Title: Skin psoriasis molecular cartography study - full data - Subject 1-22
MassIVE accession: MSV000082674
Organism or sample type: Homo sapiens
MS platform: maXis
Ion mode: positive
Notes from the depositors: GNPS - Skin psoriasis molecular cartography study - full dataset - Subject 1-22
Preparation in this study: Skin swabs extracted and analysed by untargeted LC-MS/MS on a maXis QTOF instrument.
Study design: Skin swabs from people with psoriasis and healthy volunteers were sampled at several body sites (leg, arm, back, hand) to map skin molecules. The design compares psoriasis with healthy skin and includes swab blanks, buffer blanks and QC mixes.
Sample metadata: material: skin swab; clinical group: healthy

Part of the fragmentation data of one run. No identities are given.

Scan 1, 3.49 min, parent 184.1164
123.0473 16 / 131.9706 13 / 143.0863 8 / 145.1122 11 / 159.9658 21 / 161.0995 54 / 161.7958 8 / 163.1190 10 / 167.1060 9 / 178.9669 7 / 179.1104 40 / 184.1139 100

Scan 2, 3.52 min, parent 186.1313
75.0275 10 / 99.0594 9 / 125.0285 6 / 127.0924 5 / 145.0940 9 / 146.9582 7 / 162.9839 7 / 163.1148 100 / 163.9341 7 / 164.1230 7 / 181.1274 18 / 186.1291 48

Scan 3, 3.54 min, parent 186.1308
75.0258 7 / 79.0203 12 / 144.0914 8 / 145.1049 10 / 163.1136 92 / 164.1125 18 / 181.1235 53 / 181.9490 9 / 182.1236 12 / 186.1324 100

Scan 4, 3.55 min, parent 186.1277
79.0204 8 / 93.0417 8 / 127.0981 7 / 135.0025 9 / 145.1030 32 / 163.1150 100 / 164.1158 27 / 180.0122 4 / 181.1270 27 / 182.1270 6 / 186.1285 64

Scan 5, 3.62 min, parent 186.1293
93.0366 6 / 97.9909 7 / 127.0917 9 / 145.1007 11 / 146.1109 8 / 163.0729 6 / 163.1139 100 / 165.1104 10 / 181.1277 34 / 182.1306 18 / 186.1319 55

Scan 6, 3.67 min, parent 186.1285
80.9992 10 / 95.0841 8 / 99.0625 7 / 102.9673 9 / 127.0872 8 / 145.1046 8 / 159.0318 5 / 161.0947 6 / 162.0893 7 / 163.1158 100 / 164.1189 25 / 181.1265 50 / 181.9464 6 / 182.1210 11 / 186.1310 79

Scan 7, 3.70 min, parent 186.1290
79.0212 11 / 101.0418 7 / 127.0942 5 / 145.1029 12 / 146.1071 6 / 163.1123 97 / 164.1121 5 / 181.1258 49 / 181.9487 7 / 182.9920 6 / 186.1307 100

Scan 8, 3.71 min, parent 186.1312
127.0898 7 / 144.9691 6 / 145.1065 22 / 158.1450 4 / 161.0969 8 / 163.1151 78 / 164.1267 7 / 165.1249 7 / 177.0110 7 / 181.1266 30 / 186.1314 100

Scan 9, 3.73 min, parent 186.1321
93.0339 7 / 98.9807 5 / 99.0603 11 / 107.0501 4 / 121.0678 5 / 128.9878 4 / 145.1042 8 / 146.1077 6 / 163.1144 100 / 164.1179 18 / 181.1277 29 / 182.1204 5

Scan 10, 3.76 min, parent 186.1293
99.0844 14 / 127.1008 36 / 137.9639 11 / 143.9918 17 / 145.0796 20 / 145.1005 12 / 146.0915 10 / 146.1075 8 / 163.1149 100 / 164.1104 10 / 180.1022 23 / 181.1296 35 / 182.1259 25 / 182.9993 10 / 186.1265 76

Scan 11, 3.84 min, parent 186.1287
75.0303 5 / 77.0040 6 / 78.0079 8 / 95.0841 5 / 117.0688 5 / 120.0531 6 / 121.0740 8 / 127.0900 9 / 145.1094 11 / 146.1033 5 / 163.1131 87 / 164.1173 17 / 168.1116 5 / 169.1163 6 / 179.9803 4 / 180.0204 7 / 181.1269 30 / 181.9507 5 / 186.1306 100

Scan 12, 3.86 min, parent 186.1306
98.0570 9 / 100.0624 6 / 107.0523 8 / 127.0924 11 / 145.1034 10 / 147.0802 5 / 162.0081 8 / 163.1145 100 / 164.0738 7 / 164.1173 8 / 167.1068 9 / 170.9818 9 / 181.1231 28 / 182.1288 10 / 186.1310 45

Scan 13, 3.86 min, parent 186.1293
95.0133 5 / 109.0641 4 / 122.0731 6 / 125.9859 4 / 127.0975 6 / 145.1086 7 / 153.0969 5 / 155.0326 3 / 163.1152 74 / 164.1169 10 / 168.1178 4 / 168.9666 6 / 171.1095 6 / 179.9773 6 / 181.1260 30 / 186.1305 100

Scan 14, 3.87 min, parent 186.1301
113.0294 5 / 127.0936 11 / 128.0985 7 / 139.1088 5 / 145.1050 5 / 147.0017 5 / 163.1145 100 / 164.1136 17 / 169.0891 7 / 181.0098 4 / 181.1257 42 / 182.1275 11 / 186.1313 91

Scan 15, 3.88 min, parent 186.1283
99.0632 8 / 145.1025 6 / 146.1071 5 / 162.0069 6 / 163.1143 100 / 164.1095 6 / 165.1141 6 / 171.0583 6 / 181.1248 18 / 182.1302 15 / 183.9667 5 / 186.1290 66

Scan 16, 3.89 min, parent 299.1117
114.0912 23 / 126.0579 13 / 143.0969 13 / 195.1796 6 / 216.9559 9 / 257.2448 14 / 258.2472 10 / 269.0704 20 / 279.9390 19 / 281.1586 21 / 282.1973 6 / 289.0934 19 / 296.0529 14 / 299.1090 100

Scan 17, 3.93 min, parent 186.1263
95.0188 5 / 107.0501 5 / 125.0949 6 / 127.0918 14 / 137.0888 4 / 145.1031 7 / 163.1148 100 / 181.1248 25

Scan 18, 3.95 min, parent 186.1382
116.0458 4 / 121.0677 6 / 127.0930 5 / 127.1145 7 / 145.1033 19 / 146.0973 4 / 159.0665 5 / 161.1001 11 / 163.1145 100 / 164.1211 21 / 165.1214 4 / 180.1137 7 / 181.1251 63 / 181.9566 6 / 183.0275 6

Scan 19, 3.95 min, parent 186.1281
122.0133 6 / 127.0917 6 / 140.0060 6 / 145.1040 19 / 163.1142 100 / 164.1145 16 / 177.0159 6 / 181.1269 25 / 182.1244 9 / 186.1312 64

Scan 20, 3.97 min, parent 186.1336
103.0606 7 / 107.0492 6 / 115.9533 4 / 127.0914 14 / 128.0908 4 / 145.1025 10 / 163.1140 100 / 181.1251 39 / 186.1298 67

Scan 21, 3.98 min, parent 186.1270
145.1028 4 / 146.1092 4 / 163.1150 100 / 164.1137 20 / 181.1252 28 / 186.1293 83

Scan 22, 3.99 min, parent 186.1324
113.0956 4 / 117.0787 4 / 127.0978 6 / 145.1060 12 / 162.0022 4 / 163.1138 100 / 164.1156 9 / 181.1253 29 / 186.1286 58

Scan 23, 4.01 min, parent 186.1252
93.0387 5 / 99.0577 7 / 107.0555 15 / 117.0725 9 / 121.0674 6 / 125.0300 6 / 127.0982 7 / 135.0855 7 / 145.0501 5 / 145.1067 23 / 162.0017 5 / 163.0099 6 / 163.1146 100 / 164.1151 29 / 167.0696 6 / 172.0637 7 / 181.1254 82 / 182.1301 18

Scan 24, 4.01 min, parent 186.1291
79.0234 5 / 145.0999 14 / 163.1143 100 / 164.1129 10 / 165.1181 5 / 181.1244 37 / 182.1277 6 / 186.1299 62

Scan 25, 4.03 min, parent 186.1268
93.0327 6 / 99.0630 4 / 127.0926 6 / 145.1076 9 / 163.1149 84 / 164.1167 12 / 181.1253 43 / 182.1285 7 / 186.1306 100

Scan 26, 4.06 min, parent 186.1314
127.0912 11 / 145.1036 9 / 163.1149 100 / 181.1249 33 / 182.1333 5 / 186.1305 86

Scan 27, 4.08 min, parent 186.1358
145.1028 17 / 162.0021 6 / 163.1149 100 / 164.1167 7 / 167.1397 6 / 177.0152 5 / 181.1266 22 / 182.1261 7

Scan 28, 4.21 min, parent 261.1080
104.0673 10 / 133.0996 7 / 171.0124 7 / 197.1500 5 / 201.0933 8 / 227.1557 4 / 233.0259 7 / 261.1069 100

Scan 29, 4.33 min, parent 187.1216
145.1073 15 / 146.9649 15 / 163.1116 24 / 164.1216 58 / 165.1135 18 / 181.1262 34 / 187.1205 100

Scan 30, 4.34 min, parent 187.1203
102.9689 26 / 145.1029 12 / 159.0096 7 / 164.1266 28 / 181.1241 33 / 181.9484 6 / 182.1312 28 / 187.1223 100

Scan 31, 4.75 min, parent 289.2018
97.0592 11 / 197.0461 22 / 206.1390 10 / 243.0441 17 / 245.1836 12 / 247.0672 9 / 271.0999 10 / 271.1873 100 / 272.1971 22 / 287.1812 12

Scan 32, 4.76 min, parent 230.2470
165.0885 11 / 184.0049 8 / 190.0902 16 / 195.1329 8 / 212.2331 14 / 230.2448 100

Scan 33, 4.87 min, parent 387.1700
105.0695 100 / 106.0728 13 / 121.0648 10

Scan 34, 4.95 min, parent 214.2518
115.0756 14 / 163.0204 11 / 214.2503 100

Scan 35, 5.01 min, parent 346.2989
107.0672 9 / 196.0253 9 / 227.2000 100 / 228.2050 16 / 285.0605 6 / 311.2212 6 / 322.9938 7 / 328.0072 10

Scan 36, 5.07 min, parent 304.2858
93.0725 11 / 111.0795 10 / 111.1139 9 / 268.2666 23 / 269.1349 6 / 269.2050 7 / 281.2244 3 / 286.2733 12 / 286.9612 2 / 287.2778 5 / 304.2873 100

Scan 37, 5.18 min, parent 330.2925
95.0841 16 / 96.0832 17 / 192.1825 5 / 207.1288 12 / 262.2569 8 / 264.2640 13 / 265.2651 7 / 275.2500 8 / 276.2679 8 / 277.2564 10 / 283.1505 10 / 292.2586 13 / 294.2791 100 / 312.2944 41 / 313.2501 8 / 313.2924 21 / 328.3212 9

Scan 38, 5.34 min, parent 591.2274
137.0606 34 / 139.1153 22 / 147.0865 14 / 157.0606 12 / 160.0508 13 / 163.0748 13 / 171.0786 28 / 174.0702 15 / 175.0723 9 / 176.0794 16 / 189.0904 22 / 203.1068 22 / 205.0471 15 / 219.0963 11 / 247.0621 100 / 248.0624 7 / 249.1600 19 / 251.0710 15 / 270.9809 15 / 271.0922 7 / 293.0014 17 / 295.1347 11 / 300.1334 9 / 313.2060 24 / 327.1541 26 / 328.1663 21 / 335.2071 11 / 348.0141 7 / 358.0542 11 / 409.1561 11 / 437.2044 11 / 477.2120 7 / 535.3024 10 / 546.3806 7 / 576.2936 8 / 591.2192 12

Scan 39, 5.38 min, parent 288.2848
120.9581 13 / 124.0861 14 / 146.1142 16 / 161.1329 17 / 181.1209 17 / 205.0087 21 / 260.9631 19 / 270.0186 6 / 270.2810 100 / 271.1704 11

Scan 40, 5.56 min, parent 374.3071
255.2296 100 / 256.2350 18
